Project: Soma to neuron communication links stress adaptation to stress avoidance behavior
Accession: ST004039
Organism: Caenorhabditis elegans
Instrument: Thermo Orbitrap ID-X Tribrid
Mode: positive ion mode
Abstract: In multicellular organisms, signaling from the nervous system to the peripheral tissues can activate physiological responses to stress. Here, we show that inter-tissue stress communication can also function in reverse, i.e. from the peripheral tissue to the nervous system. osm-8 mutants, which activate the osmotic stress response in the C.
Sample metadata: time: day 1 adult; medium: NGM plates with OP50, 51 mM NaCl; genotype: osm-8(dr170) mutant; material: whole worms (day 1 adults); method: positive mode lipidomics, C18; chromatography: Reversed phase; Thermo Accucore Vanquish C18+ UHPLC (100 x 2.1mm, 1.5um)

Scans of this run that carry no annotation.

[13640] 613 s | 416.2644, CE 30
high, >50%: [59.0598, 83.9760, 88.1125, 99.0441, 102.1275]
mid, 15-50%: [120.0900, 286.3092]

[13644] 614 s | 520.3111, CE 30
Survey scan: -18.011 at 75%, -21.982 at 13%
high, >50%: [88.1117, 154.2760]
mid, 15-50%: [70.2102, 74.8344, 88.0768, 134.2925, 201.5467, 292.3598]

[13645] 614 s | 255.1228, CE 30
high, >50%: [57.5315, 63.3345, 68.1873, 109.5770, 113.0606, 121.1012, 173.3119]

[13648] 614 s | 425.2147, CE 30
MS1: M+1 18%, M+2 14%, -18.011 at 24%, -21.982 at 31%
high, >50%: [57.2964, 112.2710, 121.4861, 259.7843]

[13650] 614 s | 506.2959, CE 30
high, >50%: [88.1120, 97.0652]
mid, 15-50%: [99.0435, 376.2290]

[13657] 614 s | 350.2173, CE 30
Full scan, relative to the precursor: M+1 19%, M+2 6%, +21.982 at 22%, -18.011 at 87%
high, >50%: [53.6443, 54.5359, 76.5846, 86.3828, 87.6877, 94.2375, 97.7025, 135.6052, 255.9746, 303.2387, 309.5737]

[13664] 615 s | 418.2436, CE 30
high, >50%: [59.0604, 74.0963, 88.1119, 113.0601]
mid, 15-50%: [102.1277, 114.0443, 294.9669, 331.2025]

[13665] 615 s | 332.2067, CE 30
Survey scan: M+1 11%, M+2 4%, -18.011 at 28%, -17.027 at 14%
high, >50%: [60.0811, 88.1118, 152.9902, 169.0862]
mid, 15-50%: [52.0220, 119.0856]

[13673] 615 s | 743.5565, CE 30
high, >50%: [184.0731]
low, <15%: [570.5475]

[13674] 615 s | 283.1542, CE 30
high, >50%: [58.0131, 64.9136, 71.4591, 88.2765, 101.1419, 167.7315, 256.2357]

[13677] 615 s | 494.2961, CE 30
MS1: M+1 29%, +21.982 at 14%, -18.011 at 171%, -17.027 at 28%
high, >50%: [54.0123, 54.9132, 55.9493, 59.0606, 67.0805, 67.9387, 91.0354, 111.1306, 116.0079, 119.0691, 120.0903, 137.0421, 140.8541, 150.9036, 192.1704, 217.0404, 219.9725, 227.2554, 232.0023, 387.1802, 398.4601, 423.7908]

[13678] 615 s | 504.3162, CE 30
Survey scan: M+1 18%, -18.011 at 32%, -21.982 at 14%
high, >50%: [59.0602, 88.1118, 327.3007]
mid, 15-50%: [337.3942]

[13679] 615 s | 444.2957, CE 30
high, >50%: [88.1121]
mid, 15-50%: [119.3997, 152.6327, 161.9778, 173.2788, 281.2142]

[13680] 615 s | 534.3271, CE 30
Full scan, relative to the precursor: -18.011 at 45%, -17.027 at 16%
high, >50%: [59.9433, 63.3902, 186.7390, 197.5566]

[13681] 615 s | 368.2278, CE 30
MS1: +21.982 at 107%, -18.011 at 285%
high, >50%: [58.2818, 79.3640, 203.5226]

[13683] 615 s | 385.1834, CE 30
high, >50%: [88.1120, 97.0649, 109.0646]
mid, 15-50%: [63.0151, 102.1287, 165.0951, 254.8673]

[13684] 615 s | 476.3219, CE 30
high, >50%: [59.0604, 76.2687, 88.1121, 196.6327, 228.7027]

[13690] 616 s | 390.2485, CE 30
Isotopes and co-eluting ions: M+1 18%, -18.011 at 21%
high, >50%: [149.0230]
mid, 15-50%: [88.1119]
low, <15%: [53.0920, 76.3412, 86.6589, 105.4302, 106.4977, 108.8374, 118.1945, 371.9669]

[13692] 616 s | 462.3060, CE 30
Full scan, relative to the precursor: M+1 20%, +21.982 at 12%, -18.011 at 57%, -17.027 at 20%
high, >50%: [59.0603, 88.1119, 102.1275]
mid, 15-50%: [111.9875, 148.0370, 298.9241, 427.0221]

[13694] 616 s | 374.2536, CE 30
high, >50%: [59.0602, 88.1120]
mid, 15-50%: [74.0960, 102.1271]

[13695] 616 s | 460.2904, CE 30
high, >50%: [88.1121, 102.1273, 159.0655, 383.3173]
mid, 15-50%: [59.0603, 74.0967, 135.0815, 200.1519, 298.7179, 336.0490]

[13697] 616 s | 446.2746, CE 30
high, >50%: [88.1121]
mid, 15-50%: [72.5764, 122.6318, 139.2927, 151.7938, 160.9920, 169.2171]

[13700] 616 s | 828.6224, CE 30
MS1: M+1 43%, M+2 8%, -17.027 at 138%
high, >50%: [184.0731]
low, <15%: [95.8758, 157.9006]

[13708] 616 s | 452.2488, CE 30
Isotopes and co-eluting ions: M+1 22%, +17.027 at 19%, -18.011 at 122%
high, >50%: [89.0597, 133.0863, 163.9911, 239.1486]

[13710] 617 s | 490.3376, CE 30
high, >50%: [88.1120]
mid, 15-50%: [62.5345, 70.7122, 117.0629, 128.2358, 147.5576, 241.4624]

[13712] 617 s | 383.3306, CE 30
high, >50%: [383.3295]
mid, 15-50%: [55.0166, 123.1179, 292.7505, 326.7549]

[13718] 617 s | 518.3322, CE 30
high, >50%: [88.1118, 90.1097, 102.1276, 166.9238, 226.9316, 338.3844, 344.9235]
mid, 15-50%: [333.2511]

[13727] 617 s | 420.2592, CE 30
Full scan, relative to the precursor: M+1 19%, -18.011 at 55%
high, >50%: [53.7184, 59.0603, 74.0963, 92.3875, 153.7107, 262.3568, 271.7685]

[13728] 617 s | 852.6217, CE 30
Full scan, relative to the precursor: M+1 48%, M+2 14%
high, >50%: [184.0734]
low, <15%: [202.1066, 490.3409, 614.9482, 649.9504, 794.5626]

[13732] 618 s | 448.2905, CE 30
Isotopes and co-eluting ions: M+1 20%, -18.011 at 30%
high, >50%: [88.1121]
mid, 15-50%: [99.0440, 102.2593, 427.0002]

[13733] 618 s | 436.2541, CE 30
high, >50%: [149.0231]
mid, 15-50%: [167.0347]
low, <15%: [94.9243, 192.8001, 207.1206]

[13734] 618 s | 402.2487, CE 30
high, >50%: [88.1121, 102.1279]
mid, 15-50%: [51.9766, 55.9670, 311.3002, 348.8738]

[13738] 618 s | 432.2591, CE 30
high, >50%: [88.1120]
mid, 15-50%: [64.6914, 77.0196, 97.0645, 106.4099, 126.7330, 152.7112, 221.7339]

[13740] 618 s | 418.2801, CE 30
high, >50%: [59.0602, 88.1121]
mid, 15-50%: [87.6982, 113.7742, 209.7617]

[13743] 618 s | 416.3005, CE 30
high, >50%: [88.1119]
mid, 15-50%: [97.0130, 119.0848, 120.0897]

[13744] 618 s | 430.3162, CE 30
high, >50%: [59.0603, 88.1123]
mid, 15-50%: [77.0009, 81.0434, 129.0545]

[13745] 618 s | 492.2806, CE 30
high, >50%: [88.1120, 102.1276]
mid, 15-50%: [59.0604, 71.9533, 195.0254, 215.1060, 275.2027, 296.7018]

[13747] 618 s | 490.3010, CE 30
high, >50%: [59.0604, 88.1118]
mid, 15-50%: [68.9527, 239.2434, 390.9429]

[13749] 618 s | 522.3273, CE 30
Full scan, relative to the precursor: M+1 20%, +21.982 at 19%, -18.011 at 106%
high, >50%: [88.1122, 149.9052, 156.0010, 339.3797, 358.3234]

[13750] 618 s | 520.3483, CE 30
high, >50%: [88.1120]
mid, 15-50%: [140.1289, 206.2466, 474.7115]

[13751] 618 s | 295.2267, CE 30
high, >50%: [158.8820, 164.2856]

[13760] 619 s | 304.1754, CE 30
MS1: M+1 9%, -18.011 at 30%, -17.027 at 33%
high, >50%: [62.3999, 87.4418]

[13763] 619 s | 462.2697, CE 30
high, >50%: [88.1120, 99.0439, 102.1273]
mid, 15-50%: [55.7930, 60.2031, 69.7512, 77.7833, 135.1817, 167.4740, 245.3618]

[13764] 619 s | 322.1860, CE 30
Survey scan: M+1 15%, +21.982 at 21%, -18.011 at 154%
high, >50%: [56.0953, 82.5316, 84.9292]

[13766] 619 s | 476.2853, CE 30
high, >50%: [59.0604, 88.1120, 97.0650, 99.0436]

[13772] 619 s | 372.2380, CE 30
high, >50%: [88.1121]
mid, 15-50%: [51.8385, 66.7791, 101.3187, 178.9789]

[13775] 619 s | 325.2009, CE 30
high, >50%: [111.0440, 121.1022, 169.0857, 301.9497]

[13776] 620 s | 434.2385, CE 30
high, >50%: [88.1119]
mid, 15-50%: [53.9598, 74.0962, 182.1448, 217.8259]

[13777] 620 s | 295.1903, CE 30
high, >50%: [74.4911, 79.2571, 109.8270, 118.8222]

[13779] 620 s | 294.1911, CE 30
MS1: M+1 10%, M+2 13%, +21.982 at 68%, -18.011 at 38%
high, >50%: [103.8905, 120.9188]

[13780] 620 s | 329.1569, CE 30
high, >50%: [55.4414, 60.6708, 63.0151, 69.8695, 81.8900, 131.5972, 245.3393]

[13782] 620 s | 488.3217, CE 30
high, >50%: [88.1121]
mid, 15-50%: [89.8632, 140.0310, 267.9923, 288.0693]

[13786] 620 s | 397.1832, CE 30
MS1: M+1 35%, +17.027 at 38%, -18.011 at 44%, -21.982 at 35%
high, >50%: [51.3107, 54.5161, 59.4106, 65.0841, 71.4002, 90.4015, 98.4323, 106.1842, 111.6835, 310.3533, 397.1821]

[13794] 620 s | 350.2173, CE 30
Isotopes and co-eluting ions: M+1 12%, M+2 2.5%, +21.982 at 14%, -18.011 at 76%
high, >50%: [72.5509, 81.0160, 97.0644, 119.8836, 133.3423, 209.5487]

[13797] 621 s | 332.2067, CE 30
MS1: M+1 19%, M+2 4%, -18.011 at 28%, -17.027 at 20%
high, >50%: [63.7442, 67.6965, 70.1038, 74.5786, 83.4042, 84.6882, 88.1117, 154.2307]

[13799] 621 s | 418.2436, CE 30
high, >50%: [59.0603, 88.1120]
mid, 15-50%: [66.8861, 74.0962, 194.2127, 210.7989, 415.8977]

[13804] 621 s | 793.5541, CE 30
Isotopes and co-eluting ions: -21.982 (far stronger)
high, >50%: [184.0732]
low, <15%: [146.9815, 610.4888]

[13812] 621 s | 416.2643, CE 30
high, >50%: [88.1121]
mid, 15-50%: [50.6914, 59.0604, 66.2687, 148.5079]

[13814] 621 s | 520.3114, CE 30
high, >50%: [88.1122]
mid, 15-50%: [102.1277, 123.0798, 141.9285, 381.3182, 454.2307]

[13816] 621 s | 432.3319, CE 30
high, >50%: [88.1117]
mid, 15-50%: [59.0605, 159.0646, 249.8630]

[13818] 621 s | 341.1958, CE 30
high, >50%: [51.9804, 52.1469, 53.5877, 60.4469, 98.8581, 123.0672, 155.7671, 217.2850]

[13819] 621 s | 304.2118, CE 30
high, >50%: [74.0455, 77.1800]

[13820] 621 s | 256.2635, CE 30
high, >50%: [256.2627]
mid, 15-50%: [51.6026, 56.4068, 74.6397, 81.4327, 95.2303, 137.9213, 197.7912, 205.7052]
